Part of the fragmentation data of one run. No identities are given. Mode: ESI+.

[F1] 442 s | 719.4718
184.0751 999
185.0785 84
207.1012 165
263.1264 118
323.1469 121
335.2213 205
423.2361 139
435.2346 85
449.2503 98
463.2644 156
487.2648 215
503.2592 85
557.3457 133
557.3785 161
559.3594 319
560.3647 192
573.3803 129
575.3533 238
577.5186 283
578.5234 116
631.3768 274
632.3856 123

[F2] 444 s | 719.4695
184.0750 999
263.1247 191
335.1411 152
407.2426 123
423.2360 117
445.2534 138
447.2347 633
448.2375 192
449.2487 107
463.2639 205
487.2643 283
557.3453 194
559.3605 400
573.3719 211
575.3562 223
577.5164 197
578.5191 138
591.3495 536
592.3503 143
631.3809 358
632.3855 116
719.4724 217

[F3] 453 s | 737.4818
153.0561 306
184.0753 431
207.1019 352
211.0577 555
223.1299 760
263.1242 589
295.1505 295
311.1450 424
322.1347 311
335.1452 679
389.2275 395
405.2548 370
407.2350 505
423.2360 620
435.2326 311
447.2398 397
517.3499 345
559.3619 305
573.3473 305
577.3677 629
607.3439 282
737.4845 999

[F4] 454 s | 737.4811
139.0379 262
207.1027 312
211.0562 241
223.1321 430
253.1020 323
263.1256 999
279.1222 246
322.1367 406
335.1489 294
349.1629 238
405.2273 292
405.2599 310
407.2365 584
423.2340 537
435.2325 394
447.2384 620
461.2489 469
573.3341 558
577.3713 721
578.3745 416
607.3488 571
737.4813 793

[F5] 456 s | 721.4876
184.0441 64
184.0754 999
185.0787 109
207.0957 69
211.0600 61
239.1262 60
263.1262 121
308.2899 80
337.2672 62
405.2229 114
407.2325 78
421.2562 60
447.2356 102
503.2616 100
540.4767 142
559.3952 62
561.3735 138
577.3721 117
577.5209 254
578.5259 190
591.3656 155
631.3599 72

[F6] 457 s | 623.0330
269.9388 46
289.9437 71
290.9291 49
291.9391 57
329.9587 40
331.9529 108
351.9591 89
353.9557 54
393.9706 226
395.9669 39
413.9771 143
415.9727 142
455.9878 225
457.9825 72
475.9952 249
477.9891 401
478.9857 46
540.0067 999
541.0092 130
558.0173 318
559.0200 66
623.0333 872

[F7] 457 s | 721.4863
184.0751 999
185.0802 133
207.0981 191
263.1292 73
337.2756 87
339.2863 69
447.2364 422
448.2377 68
449.2414 73
461.2555 69
479.2659 98
487.2663 69
540.4612 74
559.3802 78
577.3683 150
577.5186 260
578.5214 209
579.5225 77
591.3575 232
592.3611 106
632.3843 74
721.4863 233

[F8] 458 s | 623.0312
269.9356 42
287.9473 44
289.9448 93
331.9543 134
349.9642 38
351.9598 93
373.9648 48
391.9755 44
393.9709 212
395.9661 52
413.9755 149
415.9714 123
455.9868 222
457.9819 73
475.9935 220
477.9888 402
478.9877 57
540.0056 999
541.0085 110
558.0173 321
559.0176 38
623.0327 939

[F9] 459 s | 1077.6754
221.1112 69
333.2023 106
461.2447 68
505.2800 83
517.2762 114
571.3601 73
575.3319 69
615.3438 71
743.4268 67
753.4512 67
757.4508 81
787.4663 75
883.5647 77
899.5387 64
917.5761 157
918.5675 111
932.5947 79
989.5745 124
990.5809 81
1043.6742 78
1075.6661 159
1077.6771 999

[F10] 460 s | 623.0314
287.9477 41
289.9419 56
290.9263 38
331.9537 96
351.9612 60
353.9543 43
393.9702 199
395.9674 40
413.9759 128
415.9714 128
455.9863 170
457.9788 52
475.9916 173
477.9880 356
478.9869 42
540.0050 961
541.0072 104
558.0161 318
559.0170 43
623.0309 999

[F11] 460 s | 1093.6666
589.3334 37
603.3463 31
615.3509 32
627.3530 38
641.3628 35
753.4623 37
769.4531 31
771.4644 34
773.4447 58
787.4625 57
899.5553 40
931.5711 53
932.5836 35
933.5571 233
934.5585 126
935.5599 39
947.5717 75
948.5756 56
1005.5776 44
1059.6670 43
1060.6632 36
1093.6660 999

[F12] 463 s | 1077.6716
627.3544 70
641.3621 65
645.3616 58
659.3727 89
739.4307 68
753.4508 88
755.4360 69
755.4861 58
757.4543 115
771.4694 108
773.4412 74
774.4536 57
899.5477 69
915.5792 78
917.5635 231
918.5689 189
931.5734 72
932.5743 62
933.5577 80
934.5683 68
1075.6581 79
1077.6726 999

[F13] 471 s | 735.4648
184.0741 999
185.0778 184
195.1006 209
198.0515 100
209.1137 69
223.1335 146
251.1263 160
323.1461 200
335.2213 112
391.2505 68
393.2241 69
423.2308 142
434.2596 104
435.2337 106
447.2349 126
463.2577 75
475.2661 790
476.2733 187
545.3483 199
563.3596 250
564.3535 115
647.3819 70

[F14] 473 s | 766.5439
107.0886 34
120.9720 73
138.0957 28
150.1438 24
157.1102 34
164.0112 231
171.1133 20
184.0757 482
185.0800 35
325.2362 21
339.2817 34
341.2937 21
410.3391 19
586.5031 24
603.5362 75
604.5388 38
625.5121 165
626.5214 90
627.5244 34
723.4932 56
724.4985 20
766.5444 999

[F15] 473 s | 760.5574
126.0952 30
138.0950 160
145.1050 29
156.1054 49
184.0755 999
185.0795 67
245.2278 25
254.2470 30
257.2271 89
272.2586 149
273.2215 57
273.2599 35
274.2510 66
275.2381 52
278.2468 42
290.2474 96
291.2336 32
291.2498 30
292.2609 48
308.2589 64
528.4755 26
546.4883 29

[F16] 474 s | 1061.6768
431.2404 94
443.2328 89
447.2531 96
557.3464 91
617.3642 125
625.3260 95
657.3792 88
687.4391 93
755.4683 180
809.4835 100
813.4788 110
827.4818 98
828.4823 95
899.5767 101
901.5663 146
902.5807 202
955.5825 95
973.5679 213
974.6190 95
975.6154 145
1059.6577 103
1061.6777 999

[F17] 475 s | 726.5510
109.1070 28
131.0890 20
133.1046 23
145.1038 60
159.1201 31
184.0752 999
185.0759 41
191.1803 29
245.2249 92
257.2274 121
258.2271 22
262.2524 24
272.2591 32
274.2534 252
275.2375 175
276.2441 34
292.2632 78
337.2754 27
528.4831 48
542.4888 26
546.4944 44
587.5357 32

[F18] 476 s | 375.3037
157.1041 399
183.1177 118
193.1046 114
195.1187 381
196.1249 173
197.1335 164
207.1184 173
208.1256 222
209.1335 579
210.1406 121
211.1501 216
221.1342 197
222.1401 148
223.1491 399
224.1528 103
234.1402 201
235.1472 728
236.1540 200
249.1646 999
250.1702 947
251.1783 615
375.3033 901

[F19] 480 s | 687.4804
184.0761 131
211.0573 115
247.1305 159
303.1553 103
317.2060 131
319.2203 189
322.1755 93
335.2177 94
375.2517 176
391.2433 120
434.2578 137
447.2712 250
461.2811 102
503.3344 104
547.3551 97
558.3906 175
599.3916 999
600.3992 315
601.3992 90
669.4663 160
670.4719 92
687.4814 407

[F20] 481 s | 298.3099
102.0959 74
105.0718 32
116.1085 71
129.0580 31
130.1310 25
137.1423 39
174.1250 26
186.1942 32
198.1436 25
201.1741 22
210.1897 27
223.1645 24
235.1801 34
251.1433 23
254.2879 35
255.2525 25
256.2595 35
259.1593 22
259.2138 23
282.2771 21
296.2927 38
298.3096 999

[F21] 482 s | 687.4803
184.0741 94
198.0503 115
211.0602 95
223.1331 180
295.1516 103
319.2218 277
335.2160 147
375.2504 266
391.2454 138
447.2696 385
489.3119 107
503.3344 117
547.3528 134
557.3711 111
558.3941 143
559.3607 456
560.3656 247
599.3914 999
600.3968 334
669.4728 246
670.4756 119
687.4815 357

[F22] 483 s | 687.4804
184.0779 118
195.1018 93
206.1903 80
207.1014 109
211.0558 67
279.1222 91
317.2077 66
319.2219 165
323.1484 116
335.2168 93
375.2512 179
447.2673 228
461.2869 66
487.2622 74
559.3613 999
560.3641 304
561.3622 99
597.3768 85
599.3898 335
600.3968 114
669.4783 77
687.4874 179

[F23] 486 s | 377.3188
107.0912 70
121.1059 38
142.0809 97
149.1362 118
155.0889 38
157.1039 999
158.1071 108
159.1195 599
160.1215 71
171.1197 95
183.1180 43
197.1337 78
209.1340 30
211.1476 49
225.1654 31
237.1651 42
250.1721 33
251.1787 65
252.1864 35
253.1951 56
375.3048 30
377.3181 548

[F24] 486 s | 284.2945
131.0893 29
145.1049 57
146.0200 18
157.1079 24
169.1066 21
171.1156 25
185.1328 32
193.1015 19
196.0612 22
201.1768 22
211.1446 21
214.2166 16
216.0935 19
227.1705 16
235.0368 16
236.1594 17
241.1811 17
245.0221 24
264.2448 16
281.0452 21
282.2774 22
284.2935 999

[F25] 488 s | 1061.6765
333.2029 111
531.3197 68
571.3555 71
615.3505 67
629.3609 115
643.3782 82
683.4425 67
755.4680 140
756.4745 72
813.4743 156
827.4877 79
843.5583 77
867.5610 66
881.5751 76
885.4960 77
901.5635 111
902.5790 73
955.5809 74
973.5886 697
974.5898 466
975.5975 139
1061.6761 999

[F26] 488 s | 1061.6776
333.1980 145
335.2207 94
405.2233 98
603.3616 86
615.3589 83
629.3723 144
641.3727 92
643.3873 87
683.3763 85
699.4402 94
715.4443 137
741.4611 92
755.4835 125
779.4904 86
813.4921 189
827.4999 110
843.5668 116
901.5762 135
973.5958 603
974.5979 411
975.6064 116
1061.6833 999

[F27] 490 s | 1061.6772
333.2048 105
571.3618 108
587.3572 102
603.3599 103
629.3669 156
643.3872 133
739.4706 111
741.4524 137
755.4763 191
756.4819 121
811.5098 101
813.4800 251
814.4860 132
827.4950 118
883.5601 124
901.5731 262
902.5754 118
915.5852 103
973.5872 802
974.5895 443
975.5975 146
1061.6698 999

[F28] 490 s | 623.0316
125.9956 36
287.9485 50
289.9441 59
290.9289 38
291.9380 42
329.9575 40
331.9531 130
333.9490 39
351.9613 103
353.9565 48
373.9652 39
393.9706 221
413.9760 118
415.9726 162
455.9877 171
457.9831 65
475.9923 200
477.9881 339
540.0055 965
541.0094 101
558.0156 332
623.0300 999

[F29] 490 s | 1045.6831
333.2112 131
587.3488 94
589.3646 101
629.3603 115
685.3994 96
699.4528 97
713.4576 90
715.4658 122
717.4611 95
755.4770 124
773.4800 127
797.4913 167
811.4951 104
827.5525 90
867.5704 96
885.5586 130
886.5787 92
899.5847 126
957.5920 572
958.5979 266
1043.6692 94
1045.6816 999

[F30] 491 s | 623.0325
287.9503 44
289.9432 55
291.9388 35
331.9557 100
333.9471 42
351.9602 83
353.9546 40
373.9659 39
393.9677 170
395.9704 44
413.9764 147
415.9719 148
455.9897 162
457.9853 65
475.9951 195
477.9911 335
540.0070 999
541.0074 110
558.0175 306
559.0163 41
623.0337 953

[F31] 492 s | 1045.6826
333.2047 75
587.3527 66
629.3624 95
683.4489 68
685.3919 76
699.4502 74
701.4624 88
725.4483 65
739.4777 83
755.4797 92
773.4818 83
797.4913 99
811.4982 71
883.5839 68
885.5737 191
886.5737 73
899.5771 66
917.5619 78
957.5914 376
958.5956 175
959.6022 66
1045.6826 999

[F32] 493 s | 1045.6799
571.3571 49
629.3635 61
685.3972 51
725.4622 52
739.4744 82
741.4607 67
755.4717 95
773.4809 70
797.4849 101
811.4982 61
813.4833 64
867.5646 72
883.5786 62
885.5712 201
886.5760 100
899.5845 82
901.5728 52
917.5646 65
957.5941 396
958.5975 258
959.6008 72
1045.6836 999

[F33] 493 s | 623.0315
287.9467 44
289.9429 79
331.9526 116
333.9474 47
351.9590 83
353.9562 37
373.9647 41
393.9680 191
395.9638 41
413.9744 144
415.9706 127
455.9849 196
457.9817 60
463.3358 48
475.9934 216
477.9878 416
478.9900 46
540.0051 982
541.0068 113
558.0161 324
559.0193 42
623.0301 999

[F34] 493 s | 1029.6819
333.1982 99
445.2570 102
589.3735 95
617.3661 104
701.4591 103
741.4557 109
755.4734 130
757.4758 121
769.4790 91
779.4874 90
797.5032 95
851.5571 97
869.5735 285
870.5775 176
883.5818 142
885.5838 150
941.5991 394
942.6002 251
943.6139 115
1011.6713 91
1027.6940 170
1029.6846 999

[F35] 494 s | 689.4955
206.1906 779
207.1922 147
211.0572 163
223.1306 244
234.2227 264
317.2102 149
319.2233 152
321.2421 240
322.1767 136
335.2151 194
375.2516 194
434.2646 281
447.2651 373
449.2848 209
461.2849 158
505.3490 153
528.5137 209
559.3588 305
601.4058 999
602.4091 343
671.4770 285
689.4941 509

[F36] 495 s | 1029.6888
109.1081 107
277.2191 102
515.3264 114
537.3109 126
557.3447 125
699.4609 139
701.4512 116
739.4622 134
757.4802 179
783.4940 113
813.4578 107
867.5842 115
869.5762 183
883.5834 165
885.5854 205
939.5836 246
940.5917 110
941.5972 406
942.5907 289
995.6725 136
1027.6625 346
1029.6906 999

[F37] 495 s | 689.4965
184.0756 89
198.0537 103
206.1924 927
207.0989 107
207.1906 105
211.0579 93
234.2227 145
319.2238 130
323.1454 139
375.2480 158
391.2405 87
449.2820 138
528.5131 215
529.5158 93
559.3595 999
560.3616 348
561.3761 189
601.4053 229
602.4114 162
671.4899 122
672.4888 123
689.4894 273

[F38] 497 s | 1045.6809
611.3719 145
613.3604 147
629.3607 219
643.3635 158
699.4366 195
715.4508 190
741.4718 183
771.4834 133
773.4783 138
795.4765 187
797.4681 146
865.5655 153
867.5601 134
883.5535 263
884.5713 191
885.5752 228
955.5823 344
956.5794 198
957.5895 441
958.5971 342
1043.6710 611
1045.6833 999

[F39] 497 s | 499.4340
95.0907 247
97.0682 258
97.1036 204
107.0901 185
109.1050 756
111.1236 288
121.1044 554
123.1220 381
125.0957 171
133.1044 205
135.1208 573
137.1370 140
139.1159 375
149.1356 662
153.1322 247
163.1458 210
167.1464 147
191.1818 956
209.1915 999
219.2121 828
237.2228 928
445.4167 425

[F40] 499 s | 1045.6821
333.2047 265
389.2301 197
555.3351 211
601.3562 309
643.3857 213
644.3383 209
715.4756 205
753.4675 210
755.4359 341
757.4547 280
773.4584 297
795.4904 197
873.5694 219
883.5634 230
886.5909 225
915.5396 328
917.5563 265
955.5858 218
956.5905 264
957.5949 461
1043.6681 894
1045.6818 999

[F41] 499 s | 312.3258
135.0463 13
227.1245 16
268.2943 15
310.3131 73
312.3246 999

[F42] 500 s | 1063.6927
181.0513 56
405.2199 58
587.3578 86
588.3558 52
589.3356 92
601.3652 52
603.3553 67
613.3287 58
617.3679 54
671.3942 56
743.4758 66
773.4384 57
901.6020 70
903.5903 225
904.5803 93
917.5944 68
933.5538 121
934.5800 95
975.6123 67
1029.6989 76
1061.6749 85
1063.6937 999

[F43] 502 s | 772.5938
131.0888 122
145.1047 132
155.1472 89
184.0759 423
245.2262 116
247.2417 163
257.2265 357
274.2530 441
275.2375 684
276.2382 111
280.2643 198
282.2810 139
292.2639 690
293.2639 155
300.2898 999
301.2922 209
310.2751 170
364.3233 92
556.5067 133
574.5187 328
575.5235 160
592.5276 212

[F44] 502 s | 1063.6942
429.2242 188
515.2656 150
571.3625 165
589.3353 163
611.3560 180
615.3430 147
627.3490 268
629.3657 167
643.3499 148
653.3771 148
741.4644 190
743.4745 165
773.4561 181
813.4702 290
814.4927 154
815.4886 154
901.5765 276
903.5863 318
933.5622 205
934.5556 143
1061.6813 280
1063.6919 999

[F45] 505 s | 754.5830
95.0918 96
105.0746 95
131.0893 99
145.1051 233
159.1202 178
184.0753 870
191.1818 117
193.1973 187
245.2270 454
257.2265 634
258.2281 123
262.2535 109
274.2527 999
275.2376 780
276.2423 152
292.2626 437
300.2897 170
361.1917 111
556.5063 257
557.5110 101
558.5172 97
574.5192 229

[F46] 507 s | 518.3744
249.0721 51
305.1290 246
306.1361 38
361.1916 999
362.1940 204
417.2535 271
418.2621 66
419.2588 34
473.3181 55
474.3069 26

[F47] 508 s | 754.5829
98.0673 83
107.0908 96
123.1222 93
131.0903 157
133.1067 86
145.1045 219
159.1204 166
184.0755 781
191.1818 103
193.1974 127
245.2261 508
257.2273 635
258.2317 169
273.2222 95
274.2536 999
275.2384 677
276.2443 169
292.2632 252
300.2894 169
556.5055 207
574.5181 228
575.5182 103

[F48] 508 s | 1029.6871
335.2189 403
557.3455 175
629.3620 185
683.4615 146
699.4442 152
701.4608 141
717.4565 205
739.4788 165
757.4867 396
781.4846 329
782.4940 198
851.5602 176
869.5778 372
870.5862 201
901.5686 153
902.5706 157
939.5868 168
941.5998 595
942.6033 262
943.6116 142
1027.6747 324
1029.6908 999

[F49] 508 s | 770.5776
126.0942 105
138.0942 754
156.1058 199
164.0110 105
184.0748 999
245.2248 92
262.2527 123
272.2350 212
273.2194 220
274.2237 138
275.2383 153
282.2829 149
290.2484 505
291.2486 158
292.2607 97
300.2881 381
308.2604 119
420.3481 382
421.3498 130
438.3557 201
572.5012 118
590.5194 122

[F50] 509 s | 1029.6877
335.2209 226
557.3369 263
599.3622 213
629.3567 260
683.4520 201
699.4485 235
701.4630 199
717.4719 188
739.4727 289
741.4573 340
742.4591 252
756.4678 207
757.4811 207
781.4877 385
869.5801 317
870.5770 296
901.5671 272
939.5880 515
941.5949 512
942.5969 220
1027.6696 440
1029.6857 999

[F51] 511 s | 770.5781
105.0745 172
121.1079 125
126.0960 170
138.0947 881
156.1065 285
184.0757 999
261.2189 131
262.2524 154
272.2397 124
273.2232 222
282.2817 203
290.2478 928
291.2343 208
300.2907 381
308.2578 239
342.3022 127
378.3329 125
420.3474 455
421.3507 180
438.3563 401
572.5045 169
590.5140 154

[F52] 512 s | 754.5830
184.0752 999
185.0790 32
191.1817 61
193.1965 33
240.2401 29
245.2266 85
257.2292 93
262.2490 28
273.2237 34
274.2525 177
275.2388 109
276.2547 31
292.2643 43
294.2678 29
313.2821 34
556.5024 38
565.3788 32
570.5300 32
571.5282 43
575.4897 35
576.5049 64
694.5273 36

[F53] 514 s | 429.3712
95.0922 134
107.0899 65
109.1077 64
121.1052 93
133.1048 84
135.1195 81
145.1042 132
147.1190 118
149.1367 97
157.1047 151
159.1194 171
171.1190 92
173.1372 90
175.1136 267
185.1354 95
199.1518 86
211.1493 72
253.1945 81
393.3520 136
411.3615 286
412.3656 99
429.3713 999

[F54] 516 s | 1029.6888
333.2025 176
335.2187 240
587.3558 149
627.3867 166
669.3948 132
683.4424 135
727.4752 141
739.4772 197
755.4698 162
757.4845 140
769.4849 159
781.4993 130
795.5043 146
853.5076 416
854.5135 288
907.5945 150
923.5912 228
924.5897 149
941.5979 999
942.6003 585
943.6043 201
1029.6896 836

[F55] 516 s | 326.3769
96.0867 29
102.0991 40
161.1366 27
198.0795 24
206.1241 23
231.1119 26
282.3130 38
284.2907 47
285.2983 32
293.2203 22
324.2987 30
324.3265 93
324.3674 20
326.3770 999

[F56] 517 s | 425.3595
114.0940 44
119.0962 51
135.1203 76
137.1319 38
172.2103 40
175.1521 44
176.9263 37
199.1604 50
203.1012 56
239.1933 37
252.1779 36
272.2959 346
273.3020 62
300.3252 71
301.3285 51
312.3325 99
338.3759 228
339.3813 119
356.3884 117
406.4373 50
408.3390 36
425.3606 999

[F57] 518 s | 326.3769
100.0806 34
107.0677 21
109.0666 25
152.1574 21
156.1813 23
159.1185 22
164.0848 26
211.1526 27
269.1352 23
324.3269 103
326.3770 999

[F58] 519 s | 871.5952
109.1062 331
135.1198 567
137.0985 346
149.1007 355
149.1358 310
151.1150 534
163.1146 430
177.1296 362
189.1127 305
195.1402 291
209.1197 405
227.1278 542
229.1472 335
275.1973 400
277.2168 999
278.2224 281
283.1537 288
359.2946 272
505.3499 335
545.3866 357
559.3609 395
871.5938 306

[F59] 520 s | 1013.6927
277.2152 187
333.2045 160
335.2165 210
589.3666 186
645.3875 163
699.4417 211
741.4858 371
765.4967 197
773.4806 283
797.4747 230
798.4828 205
813.5128 270
837.5144 452
838.5217 220
885.5690 336
907.5894 356
923.5823 198
925.6001 999
926.6047 792
927.6098 169
1011.6763 202
1013.6901 953

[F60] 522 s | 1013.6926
335.2164 189
629.3697 197
669.4008 182
683.4586 143
685.4658 163
701.4597 254
715.4763 160
739.4865 149
741.4919 352
755.4950 144
765.4919 175
781.4897 214
837.5189 201
851.5828 151
853.5832 274
854.5847 139
867.5954 170
907.5911 205
925.6068 837
926.6108 522
927.6083 169
1013.6935 999

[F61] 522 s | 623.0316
287.9468 44
289.9431 69
290.9278 38
291.9389 40
311.9498 40
331.9516 117
351.9586 75
353.9548 37
373.9619 41
393.9704 223
395.9663 46
413.9750 131
415.9726 131
455.9863 192
457.9831 59
475.9919 214
477.9891 375
478.9874 46
540.0052 999
541.0090 106
558.0173 343
623.0317 979

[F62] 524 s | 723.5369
184.0749 72
197.0817 129
198.0875 67
213.0746 70
228.0998 72
241.1056 69
301.1245 419
385.2141 78
411.3069 64
483.3280 217
484.3296 107
497.3394 108
525.3736 72
539.3912 73
553.4088 61
583.4187 56
594.4485 95
635.4472 999
636.4532 248
705.5292 206
706.5367 97
723.5418 359

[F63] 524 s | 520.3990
107.0981 47
147.0820 60
149.0985 103
163.1147 74
173.0966 60
190.1220 89
191.1082 318
192.1102 49
195.1447 56
208.1366 78
209.1217 49
220.0994 45
232.1400 151
250.1111 84
250.1440 999
251.1419 67
278.1375 144
296.1498 127
351.2136 49
409.2814 47
449.2522 48
520.3927 82

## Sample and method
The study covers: Trachymyrmex septentrionalis, Trichoderma sp. JKS1884
Instrument: maXis
Extract: dichloromethane:methanol 2:1
Treatment: PBS control
Time: day 4
Material: fungus garden
Study: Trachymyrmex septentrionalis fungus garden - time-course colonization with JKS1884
